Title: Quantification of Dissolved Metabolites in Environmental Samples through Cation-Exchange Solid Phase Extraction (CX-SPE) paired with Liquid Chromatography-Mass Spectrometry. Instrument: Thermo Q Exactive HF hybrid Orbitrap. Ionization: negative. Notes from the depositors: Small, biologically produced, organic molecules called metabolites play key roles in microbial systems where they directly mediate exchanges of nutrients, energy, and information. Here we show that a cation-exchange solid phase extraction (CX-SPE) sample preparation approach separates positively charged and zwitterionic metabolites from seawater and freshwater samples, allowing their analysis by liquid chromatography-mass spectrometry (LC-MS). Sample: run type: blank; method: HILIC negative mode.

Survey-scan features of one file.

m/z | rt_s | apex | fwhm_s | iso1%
189.023 | 116 | 7.0e5 | 6 | -
117.091 | 116 | 6.1e5 | 7 | -
166.014 | 118 | 7.0e6 | 8 | 7
183.012 | 118 | 1.3e6 | 8 | 8
200.986 | 118 | 1.0e6 | 8 | 9
243.034 | 119 | 3.0e6 | 7 | 12
230.013 | 119 | 2.3e6 | 6 | 7
184.991 | 119 | 1.6e6 | 6 | 6
101.023 | 119 | 7.7e5 | 6 | -
175.040 | 119 | 5.6e5 | 9 | -
229.018 | 119 | 4.7e5 | 21 | -
135.044 | 120 | 9.3e6 | 7 | 3
148.991 | 120 | 7.6e5 | 6 | -
136.048 | 120 | 7.2e5 | 7 | -
211.007 | 120 | 4.5e5 | 6 | -
155.071 | 121 | 5.3e5 | 8 | -
165.055 | 122 | 6.8e6 | 6 | -
269.083 | 122 | 5.1e5 | 7 | -
79.956 | 123 | 8.5e5 | 6 | -
399.022 | 123 | 7.4e5 | 4 | -
457.076 | 123 | 6.8e5 | 5 | 24
193.050 | 123 | 5.1e5 | 6 | -
198.284 | 123 | 4.4e5 | 4 | -
199.007 | 124 | 3.8e8 | 5 | 8
115.076 | 124 | 1.1e7 | 5 | 8
137.024 | 124 | 4.1e6 | 4 | -
93.034 | 124 | 2.4e6 | 5 | 7
155.988 | 124 | 8.1e5 | 6 | -
220.989 | 124 | 6.8e5 | 6 | -
410.096 | 124 | 6.5e5 | 6 | 20
183.102 | 124 | 6.5e5 | 6 | -
134.894 | 124 | 5.3e5 | 4 | -
225.056 | 124 | 5.0e5 | 6 | -
61.995 | 125 | 7.4e6 | 60 | -
62.996 | 125 | 5.7e6 | 101 | 2
215.002 | 125 | 3.2e6 | 5 | 11
165.019 | 125 | 4.4e5 | 5 | -
129.055 | 125 | 4.2e5 | 6 | -
61.001 | 126 | 8.8e5 | 18 | -
180.033 | 126 | 8.7e5 | 5 | -
138.019 | 126 | 1.1e8 | 5 | 7
108.021 | 126 | 2.2e6 | 6 | 7
159.102 | 126 | 4.9e5 | 5 | -
114.935 | 126 | 4.7e5 | 15 | -
61.987 | 127 | 2.3e6 | 16 | -
215.997 | 127 | 8.2e5 | 5 | -
182.013 | 127 | 5.9e5 | 5 | -
239.002 | 128 | 2.2e6 | 6 | 8
171.012 | 128 | 5.1e5 | 6 | -
226.011 | 129 | 6.0e5 | 6 | -
133.065 | 130 | 5.4e5 | 6 | -
184.991 | 131 | 1.7e8 | 7 | 7
163.040 | 131 | 3.2e6 | 6 | 9
185.991 | 131 | 9.8e5 | 6 | -
157.086 | 131 | 7.6e5 | 13 | -
235.061 | 131 | 5.8e5 | 7 | -
429.044 | 131 | 5.5e5 | 5 | -
173.118 | 132 | 1.0e6 | 7 | 11
121.029 | 133 | 1.2e7 | 6 | 8
213.023 | 133 | 4.3e6 | 5 | 8
91.021 | 133 | 8.7e5 | 5 | -
177.055 | 133 | 5.3e5 | 8 | -
159.045 | 134 | 4.3e6 | 5 | 10
149.024 | 134 | 3.9e6 | 5 | 8
221.046 | 134 | 3.0e6 | 5 | 11
137.076 | 134 | 1.1e6 | 5 | -
167.997 | 134 | 9.5e5 | 5 | -
218.050 | 134 | 7.7e5 | 7 | 28
169.087 | 134 | 5.7e5 | 4 | -
136.070 | 134 | 5.2e5 | 5 | -
237.125 | 134 | 4.4e5 | 38 | -
106.040 | 135 | 1.0e7 | 13 | -
224.015 | 135 | 3.5e6 | 4 | 21
256.029 | 135 | 1.9e6 | 5 | 10
101.060 | 135 | 1.8e6 | 5 | -
219.023 | 135 | 1.3e6 | 5 | 21
143.071 | 135 | 1.2e6 | 5 | -
132.056 | 135 | 1.0e6 | 16 | -
167.087 | 135 | 8.1e5 | 4 | -
145.051 | 135 | 7.3e5 | 15 | -
120.056 | 135 | 7.1e5 | 14 | -
130.040 | 135 | 6.3e5 | 5 | -
121.051 | 135 | 5.8e5 | 5 | -
171.066 | 135 | 5.4e5 | 12 | -
105.045 | 135 | 5.2e5 | 6 | -
131.035 | 135 | 5.0e5 | 6 | -
220.062 | 135 | 5.0e5 | 5 | -
157.051 | 135 | 4.9e5 | 5 | -
118.040 | 135 | 4.7e5 | 5 | -
133.051 | 135 | 4.7e5 | 16 | -
164.071 | 135 | 4.4e5 | 5 | -
204.017 | 136 | 1.8e6 | 4 | 21
107.035 | 136 | 1.6e6 | 16 | 5
159.102 | 136 | 1.4e6 | 5 | -
196.055 | 136 | 7.3e5 | 6 | 28
147.057 | 136 | 5.4e5 | 5 | -
235.026 | 136 | 5.3e5 | 4 | -
123.044 | 136 | 4.8e5 | 6 | -
145.086 | 136 | 4.6e5 | 4 | -
134.035 | 136 | 4.2e5 | 19 | -
